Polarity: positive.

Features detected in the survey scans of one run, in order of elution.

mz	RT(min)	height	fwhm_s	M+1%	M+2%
505.722	3.81	5.8e3	2	64	-
204.173	3.81	5.5e3	3	-	-
202.013	3.82	3.4e3	69	-	-
440.260	3.82	4.2e3	5	-	-
802.430	3.82	3.4e3	2	118	-
273.951	3.83	4.3e3	3	-	-
255.010	3.83	3.6e3	2	-	-
315.176	3.83	4.9e3	4	-	-
676.798	3.83	2.9e3	2	-	-
315.180	3.84	4.5e3	3	-	-
959.127	3.84	3.5e3	2	-	-
231.904	3.85	6.5e3	4	-	-
997.599	3.85	4.2e3	3	-	-
278.027	3.85	3.3e3	10	-	-
389.251	3.85	3.2e3	4	-	-
997.472	3.85	3.8e3	3	78	-
115.962	3.85	3.6e3	7	-	-
997.355	3.85	3.0e3	3	118	-
255.945	3.86	1.3e4	3	-	-
867.063	3.86	3.0e3	2	-	-
409.187	3.86	4.3e3	3	-	-
353.230	3.87	1.5e4	3	20	-
393.224	3.87	1.0e4	3	21	-
317.210	3.87	7.5e3	3	22	-
409.192	3.87	4.3e3	2	-	-
218.974	3.87	3.8e3	4	-	-
960.204	3.87	3.8e3	3	-	-
959.948	3.87	3.0e3	3	-	-
960.072	3.88	4.7e3	3	-	-
282.907	3.89	3.5e3	3	-	-
272.933	3.90	9.0e3	2	-	-
231.907	3.90	6.8e3	3	-	-
255.942	3.91	1.3e4	20	-	-
292.228	3.91	4.2e3	2	-	-
282.903	3.91	4.0e3	42	-	-
218.148	3.93	5.9e3	5	-	-
800.583	3.93	3.7e3	2	62	-
786.598	3.93	3.1e3	15	-	-
256.954	3.94	3.7e3	5	-	-
255.010	3.95	3.5e3	6	-	-
272.933	3.95	8.5e3	13	-	-
760.582	3.95	5.7e3	22	57	-
812.419	3.95	3.4e3	1	-	-
723.909	3.96	3.9e3	2	-	-
325.225	3.98	4.0e3	2	-	-
256.954	4.00	3.7e3	26	-	-
198.940	4.01	1.8e4	1	-	-
188.918	4.01	1.4e4	1	-	-
231.907	4.01	8.4e3	16	-	-
273.952	4.01	7.3e3	36	-	-
100.111	4.01	6.1e3	2	-	-
77.037	4.01	4.5e3	1	-	-
452.308	4.02	7.3e3	3	-	-
241.976	4.02	3.1e3	6	-	-
255.010	4.03	3.4e3	6	-	-
229.139	4.04	3.3e3	11	-	-
779.734	4.06	3.3e3	2	145	-
126.989	4.10	4.8e3	11	-	-
452.310	4.11	7.2e3	3	30	-
296.115	4.13	9.7e3	2	17	-
299.108	4.13	9.0e3	3	-	-
218.148	4.13	5.4e3	5	-	-
282.907	4.15	3.4e3	2	-	-
144.981	4.15	2.9e3	48	-	-
218.974	4.15	3.4e3	4	-	-
760.579	4.16	3.3e3	5	-	-
375.234	4.17	5.9e3	3	-	-
250.109	4.18	1.8e4	2	-	-
182.049	4.18	3.3e3	3	-	-
278.024	4.18	2.8e3	2	-	-
982.583	4.19	8.9e3	1	-	-
982.468	4.19	8.5e3	2	-	-
982.917	4.19	5.3e3	3	-	-
982.364	4.19	7.5e3	2	120	-
982.814	4.19	6.9e3	3	-	-
884.526	4.19	5.1e3	2	-	-
884.330	4.19	5.0e3	2	-	-
986.796	4.19	4.0e3	3	-	-
986.917	4.19	3.5e3	3	-	-
317.211	4.19	3.0e3	3	-	-
213.145	4.20	8.1e3	2	-	-
393.222	4.20	5.8e3	3	-	-
335.219	4.20	3.8e3	4	-	-
487.150	4.21	3.4e3	2	-	-
357.135	4.21	4.7e3	4	-	-
266.170	4.22	4.3e3	2	-	-
301.073	4.22	3.3e3	55	-	-
261.107	4.23	8.0e3	2	-	-
452.310	4.23	7.2e3	2	-	-
226.178	4.23	5.8e3	2	-	-
922.931	4.23	3.3e3	2	-	-
913.188	4.23	3.1e3	3	95	-
423.236	4.23	4.1e3	4	-	-
229.139	4.23	3.2e3	7	-	-
218.148	4.24	5.4e3	8	-	-
307.180	4.24	3.7e3	3	-	-
126.994	4.24	4.7e3	4	-	-
382.150	4.24	4.3e3	2	-	-
231.907	4.26	6.6e3	3	-	-
480.144	4.26	6.7e3	5	-	-
257.975	4.26	4.0e3	14	-	-
219.171	4.26	3.9e3	2	-	-
356.072	4.26	3.5e3	2	-	-
401.178	4.27	1.4e4	3	18	48
465.140	4.27	1.1e4	2	-	-
187.372	4.27	1.0e4	2	-	-
439.162	4.27	8.2e3	5	18	-
474.131	4.27	5.8e3	3	-	-
456.166	4.27	5.4e3	2	-	-
463.144	4.27	4.0e3	2	-	-
88.020	4.28	1.9e4	3	-	-
434.157	4.28	1.4e4	3	-	-
467.136	4.28	6.8e3	2	-	-
435.377	4.28	5.8e3	3	-	-
475.122	4.28	2.9e3	3	-	-
202.214	4.29	1.1e4	2	-	-
797.989	4.30	9.3e3	2	-	-
988.494	4.31	1.7e4	2	-	-
987.490	4.31	1.3e4	2	-	-
798.187	4.31	1.1e4	2	-	-
798.388	4.31	8.1e3	2	-	-
997.481	4.31	7.4e3	3	-	-
997.230	4.31	5.9e3	2	96	-
798.595	4.31	5.8e3	2	-	-
797.787	4.31	5.3e3	2	65	-
790.596	4.31	4.1e3	2	-	-
790.399	4.31	3.3e3	2	-	-
993.736	4.31	3.2e3	3	-	-
996.976	4.31	3.0e3	2	-	-
290.073	4.31	9.9e3	6	13	44
353.227	4.31	9.0e3	3	-	-
997.974	4.31	4.0e3	2	-	-
993.490	4.31	3.3e3	2	-	-
805.784	4.31	3.0e3	2	-	-
163.076	4.32	3.6e3	3	-	-
377.230	4.34	2.8e3	3	-	-
262.236	4.34	1.3e4	2	-	-
319.226	4.34	2.9e3	2	-	-
90.526	4.35	4.0e3	123	-	-
100.074	4.35	3.8e3	3	-	-
218.971	4.36	3.3e3	5	-	-
231.907	4.37	7.0e3	3	-	-
232.203	4.37	2.9e3	1	-	-
252.633	4.37	7.1e3	3	-	-
412.283	4.38	1.4e4	2	32	-
430.292	4.38	1.1e4	2	30	-
504.262	4.38	5.6e3	2	-	-
488.293	4.38	3.8e3	2	34	-
115.960	4.38	4.4e3	31	-	-
414.297	4.39	3.0e3	3	-	-
245.135	4.40	6.3e3	3	-	-
163.073	4.40	5.1e3	3	-	-
323.079	4.40	3.6e3	3	-	-
216.098	4.41	5.4e3	3	-	-
627.532	4.41	2.9e3	16	-	-
255.942	4.42	1.4e4	9	-	-
288.159	4.42	6.9e3	3	-	-
177.953	4.43	5.7e3	10	-	-
126.990	4.43	5.1e3	14	-	-
210.184	4.43	4.3e3	3	-	-
218.977	4.43	3.5e3	2	-	-
236.999	4.46	5.6e3	25	-	-
257.972	4.46	3.7e3	4	-	-
218.151	4.47	6.1e3	12	-	-
90.506	4.48	3.8e3	2	-	-
82.014	4.48	6.6e3	189	-	-
282.903	4.48	3.9e3	11	-	-
255.942	4.50	1.4e4	3	-	-
192.137	4.51	3.1e3	3	-	-
316.053	4.51	1.5e4	2	-	-
188.917	4.51	1.4e4	1	-	-
318.876	4.51	1.2e4	2	-	-
101.949	4.51	1.1e4	86	-	-
192.939	4.51	6.3e3	2	-	-
100.110	4.51	5.9e3	1	-	-
77.038	4.51	5.7e3	2	-	-
272.933	4.52	8.5e3	24	-	-
257.975	4.52	3.7e3	4	-	-
353.146	4.53	3.7e3	2	-	-
255.945	4.53	1.2e4	3	-	-
206.065	4.53	5.8e3	3	-	-
90.525	4.53	4.4e3	8	-	-
273.951	4.53	3.3e3	4	-	-
181.121	4.54	4.9e3	3	-	-
738.741	4.55	3.3e3	2	70	-
738.396	4.55	3.2e3	2	-	-
218.148	4.56	5.7e3	3	-	-
557.219	4.56	7.0e3	2	28	-
552.266	4.56	3.0e3	3	-	-
255.942	4.59	1.2e4	3	-	-
229.139	4.59	3.9e3	18	-	-
272.200	4.59	3.7e3	3	-	-
377.230	4.59	3.0e3	2	-	-
225.911	4.59	3.5e3	12	-	-
393.197	4.59	3.4e3	4	-	-
236.999	4.60	5.5e3	10	-	-
261.110	4.60	4.6e3	1	-	-
627.536	4.60	3.2e3	16	-	-
278.027	4.60	3.1e3	3	-	-
137.986	4.60	3.0e3	101	-	-
219.897	4.60	4.0e3	136	-	-
257.975	4.60	3.7e3	5	-	-
760.587	4.60	2.9e3	7	-	-
208.943	4.61	7.1e3	165	-	-
218.151	4.61	5.7e3	3	-	-
255.010	4.61	3.6e3	22	-	-
249.918	4.61	2.9e3	13	-	-
255.945	4.61	1.2e4	2	-	-
272.933	4.62	8.8e3	2	-	-
367.134	4.62	7.0e3	3	19	-
282.903	4.63	3.9e3	11	-	-
627.528	4.64	2.9e3	4	-	-
250.177	4.65	1.2e4	6	17	-
218.151	4.66	5.6e3	2	-	-
242.107	4.66	2.9e3	3	-	-
104.008	4.66	3.6e3	142	-	-
218.974	4.67	3.5e3	5	-	-
301.073	4.67	4.8e3	55	-	-
255.942	4.68	1.2e4	6	-	-
362.191	4.68	3.0e3	2	-	-
218.148	4.68	4.9e3	2	-	-
225.911	4.68	3.7e3	4	-	-
167.545	4.68	3.4e3	2	-	-
245.917	4.69	2.9e3	7	-	-
271.188	4.70	1.7e4	3	14	-
247.176	4.72	5.2e3	3	-	-
259.120	4.72	8.1e3	3	-	-
223.063	4.72	4.6e3	3	-	-
127.574	4.72	3.4e3	3	-	-
277.130	4.73	4.4e3	3	-	-
128.950	4.73	1.6e4	263	-	-
167.549	4.73	4.4e3	49	-	-
218.977	4.73	3.3e3	3	-	-
156.040	4.75	1.1e4	247	-	-
104.008	4.75	3.3e3	2	-	-
165.046	4.75	6.7e3	236	-	-
177.952	4.76	5.3e3	21	-	-
255.010	4.76	3.9e3	13	-	-
241.976	4.76	2.9e3	6	-	-
255.945	4.76	1.2e4	2	-	-
147.035	4.76	5.2e3	162	-	-
215.092	4.77	5.5e3	140	-	-
359.290	4.77	4.6e3	3	-	-
229.139	4.77	3.6e3	2	-	-
257.975	4.77	3.2e3	2	-	-
206.190	4.78	3.6e3	3	-	-
225.911	4.78	3.7e3	3	-	-
231.907	4.79	7.1e3	4	-	-
605.545	4.80	3.6e3	12	-	-
255.942	4.80	1.4e4	14	-	-
282.903	4.81	4.6e3	13	-	-
231.904	4.81	6.8e3	3	-	-
261.107	4.82	3.6e3	4	-	-
272.933	4.82	9.0e3	9	-	-
115.961	4.82	5.5e3	43	-	-
126.990	4.82	5.4e3	47	-	-
256.954	4.82	4.0e3	46	-	-
605.551	4.82	3.8e3	9	-	-
353.156	4.83	8.1e3	3	-	-
355.261	4.83	3.1e3	3	-	-
278.024	4.83	2.9e3	5	-	-
177.954	4.84	4.7e3	5	-	-
257.975	4.84	3.6e3	9	-	-
265.103	4.84	6.6e3	3	-	-
279.089	4.85	8.8e3	2	-	-
365.277	4.86	4.1e3	3	-	-
273.951	4.86	3.6e3	5	-	-
240.232	4.86	3.5e3	3	-	-
255.153	4.87	5.1e3	2	-	-
278.027	4.87	3.2e3	3	-	-
134.117	4.88	6.3e3	312	-	-
103.955	4.88	3.9e3	19	-	-
225.908	4.88	3.4e3	4	-	-
350.139	4.89	3.4e3	4	-	-
171.141	4.89	2.9e3	3	-	-
129.978	4.90	4.3e3	213	-	-
96.960	4.90	3.4e3	136	-	-
255.010	4.90	3.2e3	3	-	-
414.299	4.91	1.2e4	3	-	-
272.933	4.91	9.2e3	16	-	-
177.949	4.91	4.9e3	3	-	-
273.955	4.91	3.4e3	3	-	-
605.543	4.92	4.3e3	7	-	-
261.110	4.92	3.0e3	3	-	-
158.961	4.92	1.2e4	165	-	-
229.139	4.92	3.8e3	9	-	-
318.301	4.92	3.1e3	2	-	-
218.148	4.93	6.3e3	4	-	-
407.240	4.93	3.7e3	4	30	-
218.977	4.94	3.3e3	1	-	-
344.217	4.96	5.2e3	2	25	-
261.110	4.96	2.9e3	3	-	-
177.952	4.97	4.6e3	6	-	-
760.582	4.97	3.1e3	33	57	-
218.151	4.97	5.4e3	5	-	-
288.291	4.97	4.7e3	2	-	-
245.077	4.98	7.1e3	3	-	-
385.306	4.98	6.1e3	3	-	-
229.142	4.98	3.8e3	3	-	-
409.159	4.99	1.2e4	3	26	-
432.238	4.99	6.9e3	3	29	-
255.010	4.99	3.4e3	2	-	-
218.974	4.99	3.2e3	3	-	-
188.919	5.01	1.4e4	1	-	-
318.875	5.01	1.1e4	1	-	-
231.907	5.01	9.0e3	28	-	-
316.931	5.01	8.0e3	2	-	-
273.956	5.01	6.7e3	7	-	-
280.092	5.01	6.7e3	2	-	-
100.111	5.01	5.5e3	2	-	-
259.988	5.01	3.2e3	1	-	-
488.270	5.02	4.2e3	3	27	-
244.638	5.02	3.1e3	4	-	-
273.951	5.02	3.1e3	7	-	-
241.976	5.02	3.0e3	4	-	-
110.008	5.02	1.7e4	250	-	-
255.943	5.02	1.5e4	28	-	-
229.139	5.02	4.3e3	6	-	-
472.302	5.02	3.4e3	4	35	-
254.249	5.02	3.2e3	3	-	-
260.235	5.04	3.7e3	2	-	-
278.024	5.06	3.2e3	9	-	-
123.040	5.07	1.3e4	280	-	-
73.532	5.08	4.8e3	286	-	-
443.231	5.09	3.9e3	2	31	-
526.197	5.11	1.5e4	2	24	81
495.227	5.11	8.6e3	3	21	-
116.052	5.11	8.4e3	2	-	-
490.218	5.11	3.1e3	2	-	-
218.151	5.11	6.1e3	12	-	-
491.455	5.11	5.6e3	3	-	-
225.911	5.11	4.4e3	22	-	-
125.085	5.11	2.9e3	6	-	-
249.918	5.11	2.9e3	7	-	-
539.203	5.12	4.6e3	3	-	-
320.103	5.12	7.2e3	5	-	-
318.105	5.13	1.6e4	5	-	-
254.246	5.14	7.4e3	3	-	-
229.142	5.14	3.9e3	5	-	-
272.936	5.15	8.3e3	2	-	-
290.945	5.15	4.2e3	40	-	-
176.554	5.16	3.7e3	34	-	-
257.979	5.16	3.2e3	2	-	-
327.007	5.16	4.3e3	3	-	-
329.004	5.16	3.8e3	4	-	-
378.309	5.16	2.9e3	3	-	-
350.986	5.17	7.8e3	4	12	36
348.987	5.17	7.7e3	4	-	-
251.000	5.17	4.2e3	2	-	-
282.903	5.17	4.2e3	5	-	-
236.999	5.17	5.5e3	16	-	-
177.951	5.17	5.0e3	8	-	-
256.299	5.19	7.1e3	2	-	-
327.176	5.19	5.7e3	3	17	-
419.242	5.19	4.8e3	3	30	-
126.994	5.19	5.6e3	3	-	-
273.951	5.19	3.5e3	7	-	-
289.101	5.19	3.3e3	2	-	-
228.267	5.20	6.1e3	3	20	-
714.980	5.22	2.9e3	2	119	-
242.285	5.24	3.0e3	2	-	-
256.954	5.25	3.6e3	4	-	-
125.087	5.25	3.0e3	3	-	-
260.238	5.27	3.0e3	3	-	-
257.975	5.27	3.5e3	11	-	-
261.110	5.27	2.9e3	4	-	-
282.903	5.28	4.4e3	26	-	-
115.962	5.28	5.3e3	11	-	-
229.139	5.31	4.3e3	22	-	-
627.533	5.31	4.0e3	37	54	-
255.010	5.31	3.3e3	18	-	-
298.274	5.32	4.8e3	3	28	-
320.255	5.32	3.0e3	3	-	-
369.310	5.32	4.4e3	3	28	-
177.951	5.32	4.3e3	20	-	-
605.548	5.33	4.6e3	25	-	-
324.232	5.33	3.7e3	3	25	-
209.189	5.33	3.6e3	5	-	-
760.589	5.33	2.9e3	3	-	-
279.089	5.34	7.9e3	6	-	-
504.376	5.34	3.0e3	2	27	-
168.030	5.35	7.1e3	2	-	-
301.130	5.35	5.8e3	2	-	-
218.148	5.35	5.4e3	6	-	-
239.161	5.35	4.7e3	3	-	-
256.954	5.35	3.8e3	16	-	-
225.914	5.35	3.9e3	4	-	-
236.999	5.37	5.0e3	9	-	-
255.010	5.37	3.2e3	15	-	-
126.990	5.38	5.3e3	8	-	-
218.151	5.38	5.8e3	5	-	-
225.911	5.39	4.1e3	8	-	-
301.073	5.39	3.8e3	4	-	-
257.975	5.39	3.4e3	8	-	-
112.006	5.40	3.2e3	220	-	-
111.009	5.41	2.9e3	148	-	-
453.167	5.41	6.8e3	4	24	-
415.210	5.42	7.5e3	3	33	-
414.321	5.42	3.4e3	3	-	-
125.085	5.42	3.3e3	8	-	-
